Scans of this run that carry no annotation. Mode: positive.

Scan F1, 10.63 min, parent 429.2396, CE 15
* (123.117 28)
* (144.931 47)
* (153.006 56)
* (159.032 36)
* (162.021 37)
* (165.013 47)
* (177.009 28)
* (184.887 36)
* (225.028 37)
* (309.278 28)
* (311.290 29)
* (311.300 100)
* (312.294 43)
* (312.301 42)

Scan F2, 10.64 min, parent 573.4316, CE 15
* (166.978 36)
* (200.868 41)
* (216.839 61)
* (232.904 36)
* (287.036 39)
* (370.802 28)
* (374.870 27)
* (416.758 38)
* (425.280 23)
* (429.218 30)
* (440.755 26)
* (533.323 24)
* (536.411 28)
* (573.437 100)

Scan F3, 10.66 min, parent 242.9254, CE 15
* (108.060 42)
* (132.059 29)
* (153.159 36)
* (164.110 37)
* (164.812 100)
* (173.086 33)
* (175.133 40)
* (199.119 31)
* (201.101 36)
* (204.221 41)
* (205.930 46)
* (228.957 36)
* (231.212 53)
* (238.302 32)

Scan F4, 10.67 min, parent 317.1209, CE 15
* (127.052 20)
* (148.925 30)
* (172.116 34)
* (190.041 28)
* (201.929 26)
* (233.268 33)
* (237.139 27)
* (269.045 39)
* (271.922 21)
* (282.851 23)
* (293.155 33)
* (295.110 40)
* (298.306 26)
* (317.117 100)

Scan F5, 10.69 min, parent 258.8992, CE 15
* (107.078 50)
* (136.100 43)
* (143.070 27)
* (146.046 32)
* (155.026 77)
* (173.109 55)
* (189.800 75)
* (201.144 43)
* (212.064 30)
* (213.083 100)
* (215.085 34)
* (220.149 52)
* (229.200 61)
* (243.143 30)

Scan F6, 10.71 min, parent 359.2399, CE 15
* (152.982 9)
* (180.960 10)
* (202.930 9)
* (213.870 10)
* (222.060 9)
* (227.117 9)
* (249.314 9)
* (286.747 9)
* (289.104 9)
* (324.070 16)
* (328.906 11)
* (336.026 14)
* (336.822 9)
* (359.241 100)

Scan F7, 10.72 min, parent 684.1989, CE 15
* (147.064 23)
* (149.044 21)
* (221.085 31)
* (266.999 55)
* (281.051 56)
* (282.055 24)
* (324.982 41)
* (341.020 100)
* (342.023 21)
* (355.071 74)
* (400.982 33)
* (400.991 19)
* (429.088 46)
* (430.087 33)

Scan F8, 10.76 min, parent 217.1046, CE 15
* (106.064 100)
* (119.086 51)
* (131.082 44)
* (132.067 48)
* (135.019 49)
* (137.106 59)
* (176.119 41)
* (177.047 64)
* (178.082 64)
* (189.129 61)
* (191.138 49)
* (193.134 46)
* (217.102 69)
* (217.108 75)

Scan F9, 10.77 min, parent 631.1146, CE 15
* (122.924 4)
* (124.030 3)
* (226.954 3)
* (282.222 2)
* (288.153 2)
* (347.003 2)
* (358.168 3)
* (449.293 2)
* (471.731 3)
* (505.315 2)
* (604.345 3)
* (608.520 3)
* (619.488 4)
* (631.112 100)

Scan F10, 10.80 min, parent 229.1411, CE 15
* (118.952 39)
* (132.067 76)
* (132.079 39)
* (157.077 33)
* (158.095 59)
* (161.104 51)
* (164.916 37)
* (185.111 31)
* (187.111 37)
* (189.109 65)
* (201.116 45)
* (205.144 35)
* (215.091 100)
* (229.137 33)

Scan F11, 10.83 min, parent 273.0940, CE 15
* (100.996 57)
* (108.083 46)
* (109.074 31)
* (130.077 36)
* (158.979 69)
* (162.106 29)
* (164.115 38)
* (170.939 40)
* (174.091 51)
* (192.105 31)
* (200.116 26)
* (202.079 36)
* (219.108 33)
* (273.096 100)

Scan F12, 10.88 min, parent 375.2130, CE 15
* (171.015 79)
* (189.087 100)
* (198.129 54)
* (240.024 79)
* (244.136 68)
* (273.277 86)
* (283.999 54)
* (309.104 75)
* (333.194 68)
* (375.213 87)

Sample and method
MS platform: Waters SYNAPT G2-S
